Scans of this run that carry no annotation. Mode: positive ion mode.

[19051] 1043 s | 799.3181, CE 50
(705.561,100)

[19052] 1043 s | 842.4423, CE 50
(350.992,18), (129.102,24), (110.071,100)

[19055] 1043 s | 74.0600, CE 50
(74.060,8), (46.065,100)

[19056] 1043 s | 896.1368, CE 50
(3085.026,100), (2917.219,95), (1465.005,92), (1045.525,96)

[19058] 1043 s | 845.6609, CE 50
(561.101,34), (250.837,30), (227.939,31), (110.071,100)

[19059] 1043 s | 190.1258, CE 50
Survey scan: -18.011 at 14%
(190.126,100), (49.616,46)

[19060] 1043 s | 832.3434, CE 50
(297.941,31), (162.838,28), (146.956,28), (129.102,77), (120.081,79), (110.071,100)

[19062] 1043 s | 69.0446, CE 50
(69.045,100), (64.888,11), (47.577,8), (43.169,11)

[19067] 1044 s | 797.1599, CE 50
(2943.711,100), (1089.637,94)

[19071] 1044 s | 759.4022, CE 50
(441.286,100)

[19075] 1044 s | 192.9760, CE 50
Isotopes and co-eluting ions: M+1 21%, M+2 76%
(107.960,100), (70.833,77)

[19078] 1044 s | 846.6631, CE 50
(617.837,26), (615.881,25), (520.216,24), (129.103,44), (110.071,100)

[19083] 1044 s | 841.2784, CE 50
(803.504,100), (507.428,98)

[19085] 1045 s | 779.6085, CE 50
(3383.598,100), (1204.169,94)

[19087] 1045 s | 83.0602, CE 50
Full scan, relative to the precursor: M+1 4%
(83.060,32), (42.034,100)

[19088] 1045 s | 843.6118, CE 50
(1074.858,66), (843.617,100)

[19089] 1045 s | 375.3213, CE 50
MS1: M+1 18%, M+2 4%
(300.328,99), (213.919,95), (141.858,93), (58.982,100)

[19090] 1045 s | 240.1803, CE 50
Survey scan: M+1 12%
(190.128,86), (153.978,96), (121.800,81), (67.441,78), (60.761,74), (58.406,100)

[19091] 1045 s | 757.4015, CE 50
(727.050,36), (435.820,41), (414.721,32), (120.081,39), (110.071,100), (86.097,58), (84.081,94)

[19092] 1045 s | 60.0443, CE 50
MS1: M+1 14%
(60.044,100), (43.018,36), (42.034,2)

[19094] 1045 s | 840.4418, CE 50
(288.855,46), (228.429,47), (120.080,98), (110.071,100)

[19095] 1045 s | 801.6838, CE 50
(784.413,82), (250.749,89), (232.664,84), (228.421,100), (110.071,98), (107.811,73)

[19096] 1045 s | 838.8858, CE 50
(736.964,54), (702.896,49), (680.346,50), (667.615,54), (667.298,55), (617.534,49), (573.305,58), (524.157,48), (514.208,52), (475.746,50), (470.994,54), (404.768,54), (365.283,51), (311.320,48), (254.851,56), (223.913,54), (187.926,50), (163.175,48), (143.170,49), (128.890,50), (110.071,100), (94.897,64)

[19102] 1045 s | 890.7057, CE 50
(610.723,100)

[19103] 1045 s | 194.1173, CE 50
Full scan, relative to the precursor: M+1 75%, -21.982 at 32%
(194.117,47), (135.044,100), (107.050,18), (58.065,26), (54.023,9)

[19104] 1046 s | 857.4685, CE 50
(2088.274,97), (1262.150,80), (1054.266,86), (913.294,100)

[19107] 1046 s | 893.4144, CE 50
(129.102,20), (120.081,26), (118.652,10), (110.071,100)

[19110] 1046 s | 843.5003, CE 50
(839.691,100)

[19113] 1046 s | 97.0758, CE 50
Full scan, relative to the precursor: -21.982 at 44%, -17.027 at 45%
(97.076,100), (43.166,14)

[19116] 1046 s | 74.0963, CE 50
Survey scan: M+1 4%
(74.096,100), (46.065,11)

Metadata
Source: Homo sapiens (uninfected)
MS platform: Thermo Orbitrap Exploris 240
Health: uninfected
Time: 8 h
Treatment: vehicle (DMSO)
Material: red blood cells
Sample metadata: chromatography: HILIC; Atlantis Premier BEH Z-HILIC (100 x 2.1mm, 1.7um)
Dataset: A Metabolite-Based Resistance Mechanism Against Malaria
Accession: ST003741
